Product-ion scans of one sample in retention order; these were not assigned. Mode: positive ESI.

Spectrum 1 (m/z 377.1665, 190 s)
159.0629	100
122.0027	18
127.0881	15
84.0158	10
160.0660	10
188.0188	9
142.0095	7
109.0751	6
130.0264	5
104.9746	4
161.0604	4
221.1120	4
99.0538	4
248.1171	3
234.0291	3
88.9769	2
75.9927	2
97.0739	2
105.0424	2
171.0576	2
251.0537	2
202.1056	2
131.0262	2
314.1286	2
107.0589	2
181.1134	1
128.0891	1
233.0429	1
377.1664	1
160.0233	1
245.1098	1
235.0951	1
341.2383	1
258.1107	1
202.0825	1
123.9958	1

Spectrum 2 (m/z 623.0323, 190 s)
623.0322	100
540.0042	87
558.0159	29
477.9850	28
475.9883	20
393.9635	18
455.9834	16
415.9646	13
413.9710	13
541.0066	10
331.9433	9
351.9524	7
289.9309	6
457.9789	6
353.9504	4

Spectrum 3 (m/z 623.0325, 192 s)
623.0321	100
540.0035	89
477.9852	34
558.0162	30
475.9896	22
393.9628	20
455.9824	19
415.9659	13
413.9701	13
331.9453	10
541.0060	9
351.9513	7
289.9323	6
457.9790	6
269.9232	4
478.9821	4
290.9146	4
559.0158	4

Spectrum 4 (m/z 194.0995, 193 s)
105.0440	100
103.0282	19
79.0265	16
106.0462	15
135.0220	14
107.0217	13
95.0229	10
91.0270	5

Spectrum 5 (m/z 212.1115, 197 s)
124.0150	100
142.0275	20
96.0169	12
125.0188	5
212.1125	4
84.9308	4
68.0179	4
185.0301	3
167.0158	2
182.1012	2
70.0351	2
79.0256	1
105.0433	1
154.0466	1
126.0288	1
96.9686	1
129.0393	1
98.9472	1
152.9999	1
138.1038	1
194.0993	1
104.9805	1
130.9788	1

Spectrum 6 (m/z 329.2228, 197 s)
129.0673	100
93.0422	94
81.0414	40
163.0902	38
159.0955	38
121.0766	37
270.1946	33
145.0781	30
135.0929	29
83.0571	29
133.0776	26
111.0538	26
95.0567	24
105.0438	23
154.1030	20
119.0591	20
147.0953	19
123.0559	16
131.0622	16
252.1864	15
287.1314	15
158.0952	15
107.0591	15
98.0686	13
149.1081	12
173.1091	12
268.2173	12
119.0251	12
139.0881	11
91.0273	11
214.1281	11
116.0428	11
137.0382	11
210.0997	11
85.0343	10
123.0928	10

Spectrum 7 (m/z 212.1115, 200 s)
124.0149	100
142.0281	16
212.1106	10
96.0169	8
138.0320	5
125.0203	5
182.0981	5
166.0999	3
68.0187	3
185.0308	3
126.0311	3
154.1008	2
110.0337	2
95.0579	2
84.9324	2
167.0174	1
98.0328	1
106.0453	1
86.0328	1
124.0549	1
112.0160	1
184.1069	1

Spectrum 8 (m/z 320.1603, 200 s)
158.0969	100
117.0304	84
84.9988	39
144.0795	31
102.0289	23
105.0429	21
130.1002	15
118.0322	14
277.1419	13
146.0576	12
229.0850	11
159.0972	10
260.1364	10
249.1485	8
198.0919	8
318.2094	8
86.0322	8
88.0135	7
204.1069	7
97.0415	6
203.0616	6
304.1201	6
119.0362	5
89.0125	5
275.0720	5
134.0804	5
187.0316	5

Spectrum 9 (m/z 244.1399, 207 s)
202.1263	100
146.0588	77
128.0466	76
132.0421	22
86.0316	21
142.1012	15
96.0173	15
244.1414	13
160.1129	12
105.0437	11
198.1300	11
98.0331	9
188.0741	8
203.1303	7
184.1123	6
129.0909	6
84.9992	6
147.0654	6
110.0360	6
160.0763	5
129.0486	5
174.0560	5
156.0460	5
87.0153	4
183.0380	4
102.0281	4
166.1017	3
114.1011	3
154.0303	3
114.0272	3
200.1795	3
204.1351	3
176.0481	2
142.0631	2
130.0620	2
156.0807	2

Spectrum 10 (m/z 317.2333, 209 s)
202.1268	100
128.0831	69
243.1917	26
100.0855	16
146.0598	15
203.1289	12
114.0301	11
317.2296	9
105.0439	9
315.1958	9
167.0130	6
187.1252	6
227.0793	5
129.0854	5
86.0672	5
172.1139	4
160.1116	4
99.0177	4
245.0658	3
163.0181	3
245.0899	3
85.0003	3
160.0773	3
72.0132	3
145.1117	3
299.2229	3
263.1005	2
201.1810	2
297.2032	2
244.1958	2
246.0962	2
130.0971	2
88.0826	2
166.0644	2
264.1075	2
239.2003	2

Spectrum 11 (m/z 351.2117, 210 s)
202.1254	100
128.0838	51
277.1793	31
283.0936	23
349.1966	18
306.2059	17
160.0767	14
105.0435	13
100.0862	11
114.0307	10
333.1928	9
203.1279	8
129.0875	8
307.2055	7
184.1159	7
106.0464	7
221.1171	7
86.0666	7
146.0612	7
278.1771	6
176.0900	6
167.0151	6
172.1144	5
163.0204	5
291.1942	5
99.0170	5
125.0333	5
86.0327	5
89.0117	5
239.1229	5
96.0154	5
236.1183	5
245.1118	5
335.1959	4
265.1729	4
276.1790	4

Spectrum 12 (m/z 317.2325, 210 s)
202.1264	100
167.0141	97
245.0657	89
163.0183	60
128.0835	34
123.0198	30
105.0436	28
273.0630	25
243.1932	25
315.1996	19
99.0173	14
181.0335	12
297.2020	12
135.0204	10
255.0534	10
315.1614	10
164.0265	9
129.0858	9
227.0502	8
301.0597	8
161.0014	8
272.0562	8
317.2333	8
187.1246	8
184.1165	7
227.0973	7
79.0267	7
209.0288	7
133.0032	6
151.0180	6
146.0611	6
125.0381	6
230.0742	6
172.1123	6
147.0219	6
141.0506	6

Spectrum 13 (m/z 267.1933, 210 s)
267.1935	100
237.1803	14
193.1156	13
211.1262	9
137.0479	8
179.0989	7
123.0308	6
197.1102	5
249.1824	4
181.1150	4
154.1013	3
153.0433	3
167.0594	3
152.0844	3
181.0749	3
140.0847	3
194.1195	3
110.0350	2
205.1591	2
167.0984	2
166.1025	2
105.0421	2
151.0624	2
180.1052	1
140.0373	1
150.0594	1
212.1321	1
210.1193	1
135.0326	1
136.0400	1
195.1289	1
164.0880	1
150.0313	1
79.0241	1
124.0313	1
165.0535	1

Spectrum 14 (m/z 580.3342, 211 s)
136.0398	100
268.0904	73
377.1376	13
580.3284	13
578.3133	13
269.0945	10
448.2858	9
137.0212	7
173.0972	7
446.2706	7
577.2275	6
98.0335	6
365.2119	6
385.1134	6
248.0909	6
314.1947	6
165.1102	6
351.1984	5
363.1448	5
577.2784	5
347.1496	5
481.2280	5
196.0744	5
563.3515	5
314.1155	5
351.1304	5
563.2955	5
244.0780	5
488.2465	5
263.0959	5
446.1112	5
578.2698	5

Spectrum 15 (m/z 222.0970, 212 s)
105.0435	100
162.0715	31
134.0730	22
151.1031	15
153.1166	13
103.0268	12
117.0459	11
106.0477	7
77.0081	7
165.1193	6
93.0414	5
79.0242	4
163.0733	4
98.9472	4
118.0421	3
152.1045	3
159.0955	3
140.9410	3
179.0589	3

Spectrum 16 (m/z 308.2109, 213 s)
308.2115	100
290.1998	79
262.2030	15
179.1108	14
291.2034	12
136.0520	8
122.0364	8
123.0430	5
192.1178	4
137.0600	3
263.2086	3
178.1030	2
180.1141	2
150.0670	2
206.1379	2
105.0418	2
193.1195	2
292.2103	2
293.2128	1
190.1067	1
221.1456	1
233.1348	1
221.1120	1
149.0623	1
121.0774	1
95.0567	1
165.0821	1
160.0942	1
164.0849	1
119.0443	1
289.1410	1
290.1436	1
109.0366	1
151.0677	1
235.0713	1
81.0399	1

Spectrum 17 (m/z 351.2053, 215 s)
351.2060	100
333.1938	25
349.1938	4
105.0424	3
334.1981	3
279.1989	2
191.0971	2
91.0261	2
142.1346	2
222.1311	2
137.0205	2
335.2176	2
154.0383	1
349.2404	1
247.9225	1
95.0581	1
235.1137	1
150.0700	1
165.0903	1
209.0045	1
133.0470	1
144.0587	1
177.0426	1
151.0903	1
291.1992	1
240.1082	1
230.1021	1
247.1646	1
331.1957	1
348.1738	1
163.0927	1
207.0820	1
262.1192	1
313.9369	1
193.1136	1
271.9188	1

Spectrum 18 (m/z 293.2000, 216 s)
181.1144	100
165.1166	78
207.1314	61
225.1478	52
105.0437	47
111.0297	29
137.0479	27
91.0252	24
119.0590	23
147.0930	22
173.1133	22
95.0592	21
163.0889	19
131.0604	18
93.0417	17
277.0489	16
135.0941	16
275.1859	15
207.0757	15
145.0778	15
109.0738	15
155.0585	15
107.0586	14
157.0805	14
159.0952	13
235.1175	13
133.0793	13
235.1630	13
149.0737	12
81.0409	11
109.0402	11
187.0714	11
137.0734	11
95.0218	10
121.0770	10
202.0923	10

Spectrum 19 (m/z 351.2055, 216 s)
351.2054	100
333.1913	10
105.0424	3
349.1779	3
165.0710	2
142.1372	2
242.1955	2
349.2335	2
334.1948	1
305.2110	1
207.0830	1
333.2436	1
275.1979	1
223.1683	1
257.0999	1
293.2491	1
279.1073	1
310.1238	1
236.0869	1
221.0683	1
291.1228	1
309.1268	1
134.0719	1
335.1142	1
226.1714	1
265.1743	1
280.2066	1
131.0600	1
215.0678	1
245.1353	1
263.1311	1
177.1087	1
209.0948	1

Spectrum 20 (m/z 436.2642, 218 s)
124.0148	100
109.0754	18
155.0835	14
434.2368	8
434.3006	7
105.0421	7
433.2672	6
117.0310	6
120.0408	6
125.0181	5
175.0954	5
137.0725	5
374.2610	5
421.2708	5
144.0589	5
200.1801	4
389.1575	4
177.1107	4
300.0207	4
74.0285	4
367.1692	4
122.0791	4
174.1026	4
417.2157	4
335.1578	3
140.9694	3
299.0841	3
246.1382	3
249.1437	3
135.0934	3
233.1551	3
333.1779	3
254.1273	3
67.0233	3

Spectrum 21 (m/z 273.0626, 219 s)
152.9968	100
271.1676	88
105.0435	67
147.0222	41
215.1016	27
119.0250	15
111.0289	14
273.0636	13
91.0258	10
119.0603	9
167.0988	7
154.0010	7
131.0615	6
180.1060	5
79.0246	5
216.1069	5
189.0374	5
123.0185	4
106.0490	4
124.0381	4
93.0416	3
137.0498	3
145.0789	3
155.0021	3
133.0765	3
128.0362	2
211.0553	2
225.0917	2
117.0468	2
214.1299	2
103.0287	2
147.0920	2
256.0616	2
207.0755	2
83.0570	2
171.0065	2

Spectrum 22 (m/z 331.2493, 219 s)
160.0761	100
216.1428	57
142.1001	36
257.2088	32
86.0315	19
172.1124	12
161.0793	9
331.2487	8
146.0581	6
217.1461	6
114.1029	5
214.1275	4
258.2131	4
105.0426	4
84.9992	4
187.1285	4
102.0287	4
116.0462	4
215.1976	3
99.0162	3
142.0632	3
130.0642	3
158.0973	2
144.1135	2
143.1032	2
98.0341	2
148.0388	2
118.0624	2
114.0294	2
218.1204	2
329.2144	2
253.2164	1
186.1291	1
198.1319	1
170.0978	1
259.0440	1

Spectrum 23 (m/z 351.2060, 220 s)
105.0431	100
250.1290	89
351.2062	86
176.0871	80
277.1789	51
349.1895	37
274.1414	27
333.1964	16
148.0908	14
211.1261	13
106.0478	12
278.1856	11
177.0914	10
262.1412	10
290.1379	10
206.0739	9
218.0788	8
235.1629	8
144.0568	7
248.1218	7
134.0739	7
279.1894	6
232.1144	6
291.1434	6
81.0408	6
93.0409	5
251.1295	5
334.1929	5
103.0270	5
246.1451	5
119.0586	4
220.1236	4
261.1440	4
230.1337	4
171.0934	4
223.1282	4

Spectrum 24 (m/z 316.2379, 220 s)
105.0441	100
227.1021	46
245.1131	30
142.1364	25
285.1844	22
136.0401	20
146.0953	15
228.1034	14
135.0309	13
246.1149	12
106.0460	10
153.0430	10
123.0311	10
154.1009	9
286.1861	8
297.1839	6
166.1021	6
137.0452	5
211.1288	5
159.0647	5
224.1329	4
100.0870	4
143.1389	4
103.0269	4
154.0504	4
181.1124	4
109.0377	3
119.0471	3
132.0589	3
199.0783	3
239.1034	3
131.0216	3
314.1179	3
185.0889	3
140.0353	3
165.0478	3

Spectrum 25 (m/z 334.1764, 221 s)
117.0297	100
172.1140	46
85.0000	29
116.0454	20
217.1460	15
102.0284	14
216.1417	11
142.0997	10
160.0756	7
161.0791	7
158.0970	6
143.1021	6
218.1232	6
99.0167	6
173.1173	5
257.2086	5
258.2134	5
146.0599	5
118.0334	4
147.0596	4
114.0295	4
86.0315	4
148.0370	3
88.0465	3
105.0425	3
332.2541	3
75.0150	2
334.1735	2
144.1147	2
86.0041	2
274.1522	2
115.0315	2
218.1479	2
255.1001	2
259.2148	2
218.0842	2

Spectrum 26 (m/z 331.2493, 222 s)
216.1428	100
142.1000	71
160.0760	45
257.2090	41
146.0592	18
117.0291	17
114.0293	16
114.1025	14
217.1480	12
187.1266	11
331.2493	7
86.0320	7
143.1022	6
85.0008	5
72.0141	5
258.2109	5
172.1122	4
214.1250	4
99.0159	4
100.0847	4
116.0460	4
215.1935	4
161.0798	3
145.1109	3
88.0847	3
142.0636	3
239.1983	3
105.0439	3
128.0460	2
102.0278	2
186.1301	2
96.0176	2
198.1318	2
313.2384	2
183.1309	2
261.1669	2

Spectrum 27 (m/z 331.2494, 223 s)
216.1429	100
142.1008	77
160.0762	32
257.2085	28
114.0297	15
331.2468	14
146.0593	12
114.1015	10
217.1460	9
187.1265	9
105.0442	8
84.9995	5
99.0175	5
72.0147	5
143.1044	4
86.0326	4
96.0174	4
258.2120	4
214.1243	3
215.1940	3
313.2384	3
161.0784	3
95.0583	3
100.0842	3
148.0648	2
128.0451	2
81.0431	2
186.1286	2
198.1353	2
237.2178	2
188.1275	2
117.0316	2
133.0776	2
212.0536	2
93.0459	1
216.1107	1

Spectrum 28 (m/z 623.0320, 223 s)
623.0325	100
540.0039	88
477.9858	30
558.0153	28
393.9640	17
475.9891	16
455.9831	13
415.9670	13
413.9710	10
541.0057	9
331.9458	8
289.9312	5
351.9526	5
457.9795	4
269.9251	4
395.9595	4

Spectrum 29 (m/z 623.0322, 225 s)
623.0317	100
540.0046	84
477.9851	30
558.0140	25
393.9644	19
475.9914	17
455.9816	14
413.9708	11
415.9652	10
331.9445	9
541.0053	8
457.9802	7
351.9514	7
289.9333	5
353.9452	4
395.9609	4

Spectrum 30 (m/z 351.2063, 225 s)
351.2048	100
349.1898	17
105.0435	12
349.1563	11
144.0591	8
334.1648	6
274.1399	6
311.1110	6
220.1270	5
149.0483	4
333.2030	4
291.1426	4
167.0605	4
121.0376	4
263.1060	4
247.1328	4
173.0880	4
249.0947	3
145.0772	3
232.0562	3
161.1139	3
266.0909	3
185.1159	3
151.0537	3
218.0768	3
168.0654	3
207.0631	3
210.1763	3
245.0294	3
262.1299	3
280.1544	3
290.1384	3
188.1599	3
302.1382	3

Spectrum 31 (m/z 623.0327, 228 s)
623.0323	100
540.0046	80
477.9851	30
558.0151	24
475.9899	17
393.9639	16
455.9838	13
415.9648	12
413.9692	10
541.0067	8
331.9428	8
289.9321	6
351.9518	6
457.9794	5
290.9168	4
373.9571	4

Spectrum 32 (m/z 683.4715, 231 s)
353.2213	100
354.2243	20
351.2056	14
355.2258	4
369.1879	3
352.2078	3
622.0295	1
373.1830	1

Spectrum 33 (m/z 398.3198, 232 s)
382.3239	100
398.3198	68
242.1967	38
170.1707	36
200.1831	26
228.1799	16
383.3257	14
258.1933	9
182.1714	9
258.1571	8
324.2803	5
201.1878	5
168.1188	5
114.1019	5
380.3072	5
158.0971	4
154.1000	4
340.2740	4
240.1819	4
130.0991	4
396.3065	4
243.1987	3
171.1764	3
186.1294	3
224.1839	3
188.1291	3
247.0721	3
89.0128	2
362.2980	2
369.1886	2
260.1553	2
222.1316	2
172.1136	2
112.0862	2
268.2171	2
296.2091	2

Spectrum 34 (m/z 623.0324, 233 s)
623.0316	100
540.0046	82
477.9854	31
558.0149	27
455.9840	17
475.9898	16
393.9637	16
413.9717	11
415.9672	10
331.9450	9
541.0046	8
351.9530	6
289.9307	5
457.9804	5
353.9471	4
395.9603	4

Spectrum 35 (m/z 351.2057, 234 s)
351.2056	100
333.1945	7
349.1829	7
151.0516	7
105.0446	5
266.1371	5
284.1535	4
296.1538	3
333.1171	3
307.2257	3
238.1416	3
279.1405	3
148.0676	2
277.1873	2
349.2288	2
205.1049	2
331.9487	2
156.0719	2
93.0387	2
193.1122	2
279.1197	2

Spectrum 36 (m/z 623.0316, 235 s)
623.0317	100
540.0049	86
477.9861	34
558.0137	27
393.9632	17
475.9891	17
455.9829	15
415.9677	11
413.9696	10
541.0062	10
331.9454	9
351.9516	7
289.9327	5
457.9800	5
353.9486	5
395.9615	4

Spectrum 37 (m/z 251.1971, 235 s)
251.1976	100
181.1142	84
111.0302	33
182.1180	6
181.1518	5
154.1034	5
119.0584	4
194.1303	4
105.0419	3
124.0380	3
184.9359	3
193.1550	3
81.0417	3
161.0826	3
109.0490	3
175.1319	3
144.9926	3
173.0792	3
147.0988	2
181.0515	2

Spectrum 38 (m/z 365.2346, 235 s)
250.1296	100
176.0879	99
105.0435	88
291.1933	33
365.2373	15
177.0909	14
148.0897	14
134.0727	10
251.1373	7
106.0468	7
232.1154	6
99.0195	4
292.1984	4
228.1815	3
281.0903	3
156.1556	3
249.1840	2
347.2326	2
234.1697	2
149.0939	2
172.0914	2
248.1154	2
79.0248	2
293.2044	2
188.0896	2
220.1170	2
253.0598	2
103.0290	2
178.0991	2
252.1783	2
170.1730	2
348.2292	2
146.0613	1
114.0295	1
252.1445	1
110.9506	1

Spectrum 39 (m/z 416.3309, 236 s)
130.0992	100
302.2214	46
416.3295	16
131.1028	9
303.2247	7
170.1701	6
155.0856	6
230.1959	5
284.2114	4
109.0757	4
173.0981	3
272.2098	3
204.1586	2
105.0441	2
212.1831	2
327.1980	2
100.0853	2
228.1812	2
276.1825	2
398.3221	1
114.1019	1
254.1983	1
95.0591	1
154.1386	1
201.1506	1

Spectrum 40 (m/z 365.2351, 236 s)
105.0441	100
176.0876	95
250.1297	88
291.1960	39
148.0904	17
365.2358	13
106.0472	12
214.1667	12
134.0730	11
251.1335	11
170.1705	9
177.0907	8
292.1967	6
103.0277	5
249.1825	4
220.1163	4
232.1172	4
248.1151	3
156.1538	3
273.1837	3
79.0260	2
178.0969	2
252.1814	2
96.0184	2
187.1272	2
158.0755	2
245.1853	2
99.0168	2
347.2226	2
114.1005	2
119.0558	2
140.0816	2
146.0585	2
287.1009	1
218.1004	1
77.0078	1

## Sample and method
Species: Bjerkandera adusta
Instrument: impact HD
Sample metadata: setting: wild collected, mushroom festival, rural; material: mushroom fruiting body tissue; extract: methanol
Title: Mount Pisgah Mushrooms 2019 Samples
Tags: Mushrooms, Mount Pisgah
